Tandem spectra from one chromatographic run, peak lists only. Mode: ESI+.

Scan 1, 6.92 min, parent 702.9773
[133.0925,100] / [247.2166,81] / [89.0644,62] / [177.1200,56] / [291.2465,55] / [121.0704,32] / [144.0849,31] / [365.1523,28] / [166.0981,27] / [451.2493,24] / [407.2233,22] / [495.2803,18] / [147.0865,18] / [165.0989,17] / [221.1481,16] / [188.1114,15] / [292.2491,13] / [102.0729,13]

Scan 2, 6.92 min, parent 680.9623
[365.1531,100] / [133.0925,72] / [247.2167,49] / [337.1205,40] / [89.0646,37] / [177.1205,37] / [291.2454,37] / [144.0840,25] / [121.0701,21] / [451.2516,20] / [366.1568,20] / [166.0985,18] / [165.0986,18] / [407.2231,17] / [495.2783,12] / [188.1123,11] / [147.0878,10] / [221.1481,10]

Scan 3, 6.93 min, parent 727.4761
[727.4715,100] / [133.0923,13] / [724.4606,8] / [247.2185,8] / [89.0645,7] / [724.9685,7] / [291.2451,6] / [177.1202,6] / [144.0842,4] / [725.4707,4] / [166.0983,4] / [407.2222,3] / [451.2518,3] / [121.0699,3] / [188.1125,3] / [495.2800,3] / [165.0988,2] / [248.2207,2]

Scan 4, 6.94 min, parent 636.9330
[133.0919,100] / [247.2163,60] / [89.0645,53] / [177.1199,52] / [291.2434,47] / [121.0702,32] / [451.2504,27] / [144.0835,27] / [166.0978,27] / [407.2227,22] / [147.0878,21] / [165.0977,17] / [495.2773,16] / [188.1132,14] / [248.2204,12] / [102.0724,11] / [85.1059,11] / [124.0865,11]

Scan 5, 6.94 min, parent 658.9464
[133.0922,100] / [247.2175,69] / [89.0641,52] / [177.1199,50] / [291.2444,41] / [144.0831,29] / [121.0701,27] / [451.2506,26] / [166.0983,24] / [165.0982,20] / [495.2788,20] / [407.2216,19] / [147.0869,18] / [248.2197,13] / [221.1488,13] / [85.1059,12] / [188.1113,12] / [102.0735,11]

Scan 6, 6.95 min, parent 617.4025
[617.3983,100] / [614.3903,14] / [614.8910,10] / [133.0921,9] / [247.2166,6] / [89.0644,5] / [177.1201,4] / [615.3930,4] / [291.2457,4] / [121.0708,4] / [451.2502,3] / [144.0835,3] / [166.0971,2] / [540.0309,2] / [407.2206,2] / [147.0868,2] / [495.2773,2] / [102.0731,2]

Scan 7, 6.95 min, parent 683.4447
[683.4410,100] / [133.0915,10] / [680.4323,10] / [365.1530,7] / [680.9338,7] / [366.1543,7] / [247.2166,7] / [177.1205,6] / [89.0647,5] / [291.2457,5] / [121.0704,4] / [144.0840,4] / [337.1188,4] / [681.4397,3] / [451.2488,3] / [407.2210,3] / [166.0986,3] / [338.1249,3]

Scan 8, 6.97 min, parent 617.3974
[617.3953,100] / [614.3874,12] / [133.0913,8] / [614.8898,8] / [89.0637,6] / [247.2145,5] / [540.0269,5] / [615.3889,5] / [177.1189,4] / [121.0695,4] / [291.2438,3] / [451.2452,3] / [144.0831,2] / [407.2194,2] / [166.0983,2] / [149.1016,2] / [165.0976,2] / [188.1113,2]

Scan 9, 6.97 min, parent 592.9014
[133.0916,100] / [247.2148,65] / [89.0639,54] / [177.1194,53] / [121.0692,44] / [291.2434,40] / [144.0832,29] / [451.2474,28] / [407.2202,28] / [147.0867,25] / [166.0969,24] / [495.2733,22] / [165.0979,17] / [87.0488,14] / [102.0706,13] / [248.2196,12] / [188.1120,12] / [221.1460,12]

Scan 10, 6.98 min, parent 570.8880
[568.2462,100] / [133.0910,36] / [247.2150,29] / [89.0640,27] / [567.2419,23] / [121.0695,20] / [569.2485,20] / [177.1187,20] / [291.2440,13] / [446.2033,12] / [451.2505,12] / [347.1236,11] / [144.0828,11] / [495.2704,11] / [407.2192,9] / [445.1995,8] / [165.0971,8] / [166.0978,7]

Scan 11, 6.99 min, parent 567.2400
[567.2401,100] / [347.1226,21] / [445.1976,15] / [133.0907,3] / [348.1255,3] / [446.2034,3] / [233.0854,3] / [89.0641,3] / [177.1179,2] / [247.2130,2] / [121.0686,1] / [451.2456,1] / [291.2405,1] / [165.0969,1] / [144.0821,1] / [85.1047,1]

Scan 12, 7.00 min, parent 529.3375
[529.3373,100] / [526.3276,16] / [526.8317,13] / [121.0690,7] / [89.0631,7] / [133.0908,6] / [527.3307,6] / [247.2141,5] / [177.1170,3] / [451.2447,3] / [407.2222,3] / [291.2414,3] / [165.0966,3] / [495.2760,2] / [166.0958,2] / [144.0835,2] / [233.0803,2] / [527.8337,2]

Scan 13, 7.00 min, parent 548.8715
[337.1164,100] / [133.0907,65] / [121.0688,59] / [89.0640,53] / [247.2141,53] / [149.0653,48] / [177.1186,38] / [163.0816,31] / [164.0855,24] / [451.2474,23] / [147.0865,23] / [144.0813,23] / [338.1204,22] / [291.2426,19] / [149.1012,18] / [165.0974,17] / [407.2154,17] / [233.0825,15]

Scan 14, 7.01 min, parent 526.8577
[133.0910,100] / [121.0687,66] / [247.2154,61] / [89.0633,49] / [451.2462,47] / [177.1189,34] / [407.2209,24] / [147.0871,24] / [495.2738,22] / [165.0958,21] / [291.2437,21] / [504.3115,18] / [233.0803,18] / [102.0714,17] / [144.0810,16] / [85.1049,16] / [122.0734,15] / [525.3071,15]

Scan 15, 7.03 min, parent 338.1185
[338.1192,100] / [105.0372,44] / [215.0287,33] / [197.0155,20] / [285.0700,15] / [149.1391,15]

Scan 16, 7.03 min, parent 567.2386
[567.2372,100] / [347.1202,21] / [445.1961,13] / [133.0910,8] / [247.2125,5] / [89.0639,4] / [177.1162,4] / [121.0681,4] / [348.1269,4] / [233.0873,3] / [147.0846,3] / [565.3463,3] / [407.2167,3] / [563.8803,3] / [451.2423,3] / [149.0661,2] / [291.2360,2] / [111.1202,2]

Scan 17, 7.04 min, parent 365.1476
[365.1485,100] / [243.1060,12] / [215.0297,7] / [197.0200,4] / [105.0353,4]

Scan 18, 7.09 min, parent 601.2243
[601.2234,100] / [365.1504,11] / [381.1065,10] / [233.0857,9] / [133.0891,7] / [598.4136,4] / [177.1169,4] / [261.1178,3] / [89.0624,3] / [407.0702,3] / [479.1843,2] / [599.3755,2] / [598.3603,2] / [149.0645,2] / [261.2273,2] / [409.1396,2] / [366.1478,1] / [382.1071,1]

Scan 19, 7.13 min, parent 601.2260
[601.2249,100] / [381.1068,25] / [233.0854,22] / [382.1109,6] / [479.1847,3] / [234.0898,3] / [365.1476,3] / [261.1195,2] / [599.3737,2] / [163.0810,1]

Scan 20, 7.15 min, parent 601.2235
[601.2239,100] / [381.1069,21] / [233.0856,19] / [479.1839,11] / [382.1105,5] / [480.1864,3] / [234.0893,3] / [261.1173,2] / [163.0812,1] / [421.1397,1] / [133.0899,1] / [365.1481,1] / [149.0648,1] / [383.1101,1] / [105.0377,1]

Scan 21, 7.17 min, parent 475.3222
[475.3238,100] / [472.3121,37] / [473.3591,36] / [472.8133,22] / [433.2094,7] / [133.0904,7] / [89.0636,6] / [177.1179,6] / [449.1760,5] / [431.1671,4] / [105.0372,3] / [277.1040,3] / [289.1703,3] / [415.1957,3] / [85.1071,3] / [411.1447,3] / [166.0951,3] / [102.0698,3]

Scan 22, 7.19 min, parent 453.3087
[453.3081,100] / [450.3001,36] / [450.8006,28] / [451.3037,11] / [89.0635,10] / [133.0907,9] / [177.1192,5] / [277.1045,5] / [428.2825,4] / [251.0869,4] / [149.0676,3] / [333.1947,3]

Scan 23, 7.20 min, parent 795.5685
[795.5685,100] / [793.5496,2] / [133.0918,1] / [177.1151,1] / [792.9958,1]

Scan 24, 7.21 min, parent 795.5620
[795.5635,100] / [133.0890,1] / [793.5497,1] / [792.6196,1] / [89.0629,1]

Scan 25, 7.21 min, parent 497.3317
[497.3310,100] / [494.3245,19] / [494.8260,17] / [433.2026,13] / [415.1901,13] / [89.0626,7] / [133.0895,6] / [495.3222,6] / [494.5737,4] / [333.1987,4] / [177.1169,3] / [277.1007,3] / [85.1041,3] / [144.0802,3] / [495.5824,2] / [289.1710,2] / [251.0775,2] / [340.2288,2]

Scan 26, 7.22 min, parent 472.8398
[89.0618,100] / [133.0886,99] / [177.1156,58] / [221.0496,38] / [277.1014,32] / [419.2335,32] / [449.1772,31] / [154.0892,30] / [375.2083,30] / [450.2964,28] / [239.0609,23] / [433.1952,22] / [321.1272,22] / [471.3389,22] / [233.0704,20] / [71.0917,19] / [415.1967,19] / [251.0831,19]

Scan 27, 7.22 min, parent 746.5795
[133.0889,100] / [746.5782,61] / [177.1153,59] / [89.0628,32] / [729.5516,30] / [221.1434,21] / [85.1039,19] / [315.2975,15] / [183.2157,13] / [127.1515,12] / [730.5530,12] / [271.2694,10] / [385.1909,10] / [227.2422,10] / [117.0932,8] / [87.0470,8] / [113.1361,8] / [265.1670,7]

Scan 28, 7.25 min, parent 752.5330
[752.5328,100] / [749.5119,1]

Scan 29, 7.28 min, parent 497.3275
[497.3261,100] / [494.3177,20] / [494.8206,15] / [133.0866,8] / [495.3223,6] / [177.1148,6] / [89.0620,5] / [415.1845,4] / [333.1935,3] / [495.8233,3] / [433.1970,2] / [124.0826,2] / [494.5746,2] / [144.0799,2] / [472.3073,2] / [71.0891,2] / [289.1631,2] / [459.2949,1]

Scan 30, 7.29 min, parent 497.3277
[497.3274,100] / [494.3178,21] / [494.8205,15] / [133.0882,9] / [89.0618,7] / [495.3224,5] / [177.1142,5] / [415.1882,4] / [433.1994,3] / [144.0796,3] / [333.1881,2] / [233.0751,2] / [495.8253,2] / [494.5751,2] / [166.0935,2] / [340.2274,2] / [419.2350,2] / [481.2703,1]

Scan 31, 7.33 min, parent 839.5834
[839.5837,100] / [133.0880,2] / [836.6300,1] / [835.6253,1] / [89.0627,1]

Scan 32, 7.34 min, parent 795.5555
[795.5565,100] / [133.0874,1] / [89.0621,1]

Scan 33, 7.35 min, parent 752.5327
[751.5291,100] / [752.5327,39]

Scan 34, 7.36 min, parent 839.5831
[839.5834,100] / [133.0882,1] / [501.2659,1] / [177.1152,1] / [835.6339,1] / [707.5042,1] / [836.6210,1] / [89.0615,1] / [723.4672,1] / [134.0933,1]

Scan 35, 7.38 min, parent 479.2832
[219.0083,100] / [137.0019,44] / [191.0136,21] / [133.0875,15] / [237.0184,11] / [200.9972,11] / [89.0612,10] / [220.0110,8] / [293.0840,7] / [275.0716,7] / [193.0654,6] / [349.1455,6] / [147.0233,6] / [283.1783,5] / [177.1152,5] / [155.0127,4] / [477.3246,4]

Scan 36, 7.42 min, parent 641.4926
[325.2031,100] / [337.1092,64] / [133.0879,37] / [89.0617,20] / [326.2071,18] / [338.1131,13] / [177.1148,12] / [428.2780,6] / [183.2136,4] / [85.1037,4]

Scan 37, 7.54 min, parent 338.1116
[338.1101,100] / [233.0736,66] / [251.0818,59] / [161.0664,54] / [207.0555,49] / [215.0246,40] / [163.0278,39] / [105.0329,37] / [277.0979,33] / [197.0139,28] / [181.0394,27] / [318.2097,25] / [205.0879,24] / [285.0676,23] / [321.1208,20] / [252.0884,19] / [227.1072,17]

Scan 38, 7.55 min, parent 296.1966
[296.1953,100] / [251.0833,81] / [207.0561,61] / [277.0987,61] / [233.0713,55] / [161.0672,55] / [183.0799,49] / [205.0928,39] / [163.0290,34] / [215.0251,27] / [181.0401,22] / [225.0692,21] / [189.0464,17] / [145.0194,16] / [139.0534,16] / [197.0155,15] / [179.0016,13] / [119.0035,12]

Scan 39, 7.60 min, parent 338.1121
[338.1144,100] / [251.0816,41] / [207.0588,30] / [197.0159,29] / [233.0732,28] / [215.0278,26] / [277.0979,21] / [163.0307,17]

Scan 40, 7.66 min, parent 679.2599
[365.1403,100] / [677.4890,67] / [337.1086,48] / [366.1444,22] / [338.1103,10]

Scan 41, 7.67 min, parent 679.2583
[365.1401,100] / [337.1080,55] / [677.4888,52] / [366.1434,18] / [338.1104,11]

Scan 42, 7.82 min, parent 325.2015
[186.2235,100] / [325.2047,24] / [184.2098,12] / [187.2248,9] / [215.0253,9] / [207.0558,8] / [197.0155,7] / [105.0363,5]

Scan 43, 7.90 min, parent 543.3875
[337.1075,100] / [133.0863,44] / [117.0924,29] / [177.1130,28] / [233.0791,20] / [447.2956,19] / [327.2016,17] / [541.3787,15]

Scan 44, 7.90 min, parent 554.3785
[554.3781,100] / [552.3777,6] / [133.0879,6] / [551.3943,5] / [337.1040,4]

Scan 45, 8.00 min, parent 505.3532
[505.3556,100] / [502.3832,13] / [503.3875,6] / [186.0909,3] / [503.3255,2]

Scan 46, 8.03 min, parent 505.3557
[505.3550,100] / [502.3809,16] / [503.3820,6] / [503.3452,4] / [337.1087,3] / [391.0858,2] / [101.0607,2]

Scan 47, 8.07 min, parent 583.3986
[583.3987,100] / [581.3058,6] / [117.0945,6] / [267.1599,6] / [365.1422,5] / [337.1079,5] / [175.1330,4] / [580.3867,4]

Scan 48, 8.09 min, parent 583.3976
[583.3994,100] / [267.1620,4] / [337.1110,3] / [580.3879,3] / [163.0799,3] / [580.8934,2]

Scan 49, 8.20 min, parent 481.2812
[481.2826,100] / [425.2241,6]

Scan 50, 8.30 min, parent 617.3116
[617.3100,100] / [540.0094,68] / [315.1000,38] / [269.1355,22] / [477.9938,19] / [558.0160,18] / [475.9976,17] / [455.9869,15] / [179.0696,14] / [259.0359,13] / [393.9734,13] / [415.9758,13] / [561.2523,12] / [413.9842,12] / [389.1714,10] / [275.0329,8] / [614.4315,8] / [331.0937,7]

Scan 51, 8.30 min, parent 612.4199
[612.4199,100] / [180.9907,9] / [315.1003,7] / [609.3309,6] / [609.4080,6] / [610.3462,4] / [117.0925,4] / [337.1033,3] / [561.2484,3] / [365.1400,3] / [175.1346,3] / [409.1256,3] / [155.0734,3] / [389.1770,3]

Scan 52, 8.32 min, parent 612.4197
[612.4188,100] / [609.3359,8] / [117.0928,4] / [609.4097,4] / [417.2391,3] / [265.1221,3] / [608.8738,3] / [315.0973,3] / [209.0571,2] / [337.1027,2] / [259.0344,2] / [179.0686,2] / [610.4352,2] / [180.9910,2] / [275.0271,2] / [447.2933,2] / [269.1367,2] / [233.1756,1]

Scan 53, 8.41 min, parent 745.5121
[745.5136,100] / [184.0741,6] / [337.1090,5] / [310.2778,4] / [309.2781,3] / [743.4151,3] / [89.0630,2]

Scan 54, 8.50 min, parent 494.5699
[494.5696,100] / [493.3496,4]

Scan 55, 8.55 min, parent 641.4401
[641.4403,100] / [325.2020,10] / [337.1053,9] / [175.1354,4] / [117.0926,3] / [621.4277,2] / [297.2777,2] / [447.2959,2] / [389.2528,2] / [149.0605,2] / [326.1997,2] / [639.4384,1] / [186.1239,1] / [639.3911,1] / [505.3474,1] / [506.3454,1] / [545.3664,1] / [233.1740,1]

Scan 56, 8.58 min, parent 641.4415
[641.4388,100] / [337.1025,9] / [325.2019,8] / [117.0932,3] / [621.4263,3] / [639.4519,3] / [186.1259,2] / [175.1333,2] / [338.1096,2] / [389.2481,2] / [447.3016,2] / [448.3048,2] / [563.3737,2] / [303.1383,1] / [326.2040,1] / [313.1992,1] / [638.3751,1] / [233.1779,1]

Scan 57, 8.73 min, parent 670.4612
[670.4613,100] / [667.5132,6] / [365.1354,4] / [117.0916,4] / [325.2006,4] / [175.1340,3] / [371.2398,3] / [338.1117,3] / [668.5148,3] / [668.4278,2] / [186.1224,2] / [667.4508,2] / [505.3311,2] / [337.1057,2] / [366.1424,2]

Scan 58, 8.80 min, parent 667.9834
[665.4401,100] / [117.0925,66] / [337.1078,54] / [157.1040,54] / [365.1393,48] / [447.2972,46] / [175.1339,46] / [407.2011,41] / [563.3833,32] / [233.1757,31] / [621.4224,31] / [505.3390,30] / [389.2515,29] / [666.4536,27] / [278.9901,25] / [357.2634,23] / [371.2431,21] / [115.0797,20]

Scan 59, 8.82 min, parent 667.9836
[665.4391,100] / [365.1346,53] / [337.1067,50] / [389.2528,42] / [115.0764,39] / [407.2007,33] / [666.4479,30] / [175.1317,27] / [505.3469,26] / [563.3798,25] / [157.1030,24] / [117.0906,21] / [233.1767,20] / [447.2852,20] / [313.2334,19] / [621.4250,17] / [506.3387,16]

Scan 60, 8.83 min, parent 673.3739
[670.4598,100] / [670.9611,80] / [673.3719,43] / [671.4646,37] / [407.2068,20] / [669.9544,19] / [337.1058,9] / [365.1389,9] / [617.3055,6] / [671.3951,4]

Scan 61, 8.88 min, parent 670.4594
[670.4542,100] / [365.1422,19] / [337.1071,19] / [325.1996,14] / [169.0134,12] / [667.3924,12] / [215.0196,10] / [667.4901,9] / [115.0736,9] / [233.0782,9] / [151.0066,9] / [366.1423,7]

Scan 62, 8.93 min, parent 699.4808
[699.4818,100] / [184.0747,12] / [175.1348,5] / [337.1055,4] / [311.2958,4] / [117.0909,4] / [389.2493,4] / [505.3315,3] / [621.4152,2] / [99.0815,2] / [215.1492,2] / [233.1719,2] / [563.3812,2] / [697.4835,2] / [157.1066,2] / [506.3412,2] / [447.2943,2] / [679.4521,2]

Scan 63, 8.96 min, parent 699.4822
[699.4811,100] / [184.0733,6] / [117.0919,4] / [175.1338,4] / [505.3332,3] / [337.1056,3] / [447.2975,3] / [389.2516,3] / [331.2080,2] / [621.4177,2] / [233.1770,2] / [679.4664,2] / [99.0803,2] / [186.1252,2] / [157.1054,1] / [563.3760,1] / [365.1395,1] / [697.4721,1]

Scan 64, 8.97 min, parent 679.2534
[365.1371,100] / [337.1059,50] / [366.1397,18] / [338.1087,11]

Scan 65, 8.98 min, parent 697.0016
[117.0917,100] / [175.1334,85] / [505.3342,83] / [233.1750,65] / [447.2926,65] / [389.2503,55] / [563.3723,51] / [621.4152,48] / [337.1083,33] / [115.0781,33] / [679.4557,30] / [331.2090,28] / [186.1256,27] / [157.1044,26] / [157.1213,26] / [564.3782,25] / [694.4573,23] / [693.4644,23]

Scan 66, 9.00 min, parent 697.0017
[117.0916,100] / [447.2883,93] / [505.3364,79] / [157.1032,69] / [233.1785,53] / [506.3437,53] / [389.2493,51] / [563.3768,47] / [175.1328,43] / [99.0821,35] / [337.1079,34] / [313.1996,32] / [331.2090,32] / [621.4218,31] / [695.4694,31] / [448.2973,27] / [115.0772,24] / [693.4529,23]

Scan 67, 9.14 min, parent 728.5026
[728.5026,100] / [725.8361,45] / [725.5016,42] / [726.1709,36] / [726.5051,17] / [726.8372,7] / [117.0909,5] / [724.9678,4] / [505.3401,3] / [389.2508,3] / [337.1052,3] / [447.2889,3] / [175.1344,3] / [186.1250,2] / [563.3844,2] / [621.4167,2] / [233.1751,2]

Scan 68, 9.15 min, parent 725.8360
[725.8341,100] / [117.0920,16] / [447.2948,14] / [175.1330,14] / [505.3359,13] / [679.4616,13] / [389.2522,12] / [621.4243,10] / [157.1047,10] / [563.3746,10] / [313.1988,9] / [186.1258,8] / [467.3090,8] / [157.1209,8] / [409.2672,8] / [337.1027,6] / [331.2093,6] / [380.2468,6]

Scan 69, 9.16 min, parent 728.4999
[728.5008,100] / [725.8344,32] / [725.5020,28] / [726.1713,24] / [726.5016,12] / [389.2574,5] / [505.3359,4] / [117.0919,4] / [447.2921,3] / [726.8375,3] / [233.1756,3] / [563.3778,3] / [337.1033,3] / [621.4211,3] / [186.1242,2] / [679.4648,2] / [331.2083,2] / [157.1045,2]

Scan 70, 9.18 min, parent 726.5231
[563.3745,100] / [389.2500,98] / [447.2941,95] / [117.0919,81] / [175.1330,73] / [505.3370,73] / [621.4178,68] / [496.3369,52] / [409.2681,48] / [679.4645,48] / [724.4786,44] / [157.1036,43] / [506.3404,41] / [467.3124,37] / [233.1767,36] / [438.2905,35] / [467.8093,35] / [331.2156,34]

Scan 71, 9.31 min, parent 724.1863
[438.2923,100] / [467.3119,93] / [409.2686,86] / [679.4645,78] / [447.2933,74] / [496.3367,69] / [505.3370,63] / [117.0909,62] / [621.4244,62] / [563.3784,53] / [380.2505,53] / [389.2513,51] / [175.1344,51] / [186.1266,48] / [351.2231,47] / [157.1227,45] / [313.1992,39] / [496.8372,38]

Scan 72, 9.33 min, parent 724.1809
[679.4623,100] / [438.2918,89] / [621.4191,73] / [447.2926,72] / [496.3317,68] / [409.2697,68] / [467.3106,63] / [117.0905,60] / [505.3354,59] / [380.2480,59] / [525.3557,52] / [554.3759,52] / [563.3807,50] / [175.1331,49] / [467.8150,44] / [233.1749,43] / [157.1211,42] / [389.2504,39]

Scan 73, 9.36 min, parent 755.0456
[447.2968,100] / [117.0924,94] / [563.3787,80] / [175.1326,77] / [389.2521,74] / [505.3392,64] / [621.4191,62] / [186.1249,53] / [233.1736,49] / [99.0811,48] / [184.0739,47] / [679.4623,45] / [157.1215,42] / [157.1066,38] / [337.1056,37] / [331.2135,35] / [448.2975,34] / [506.3472,29]

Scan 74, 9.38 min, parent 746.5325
[117.0913,100] / [447.2970,90] / [175.1336,79] / [389.2521,65] / [505.3354,62] / [563.3802,56] / [621.4207,43] / [737.5049,39] / [157.1052,35] / [679.4605,33] / [115.0754,31] / [233.1748,30] / [157.1207,29] / [186.1251,28] / [313.1996,26] / [331.2071,26] / [371.2432,25] / [99.0811,21]

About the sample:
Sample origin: Homo sapiens
MS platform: maXis
Preparation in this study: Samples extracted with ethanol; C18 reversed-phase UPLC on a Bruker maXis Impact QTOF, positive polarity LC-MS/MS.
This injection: material: oral cavity swab; method: C18 RP-UPLC maXis Impact positive mode; clinical group: healthy late preterm infant
Repository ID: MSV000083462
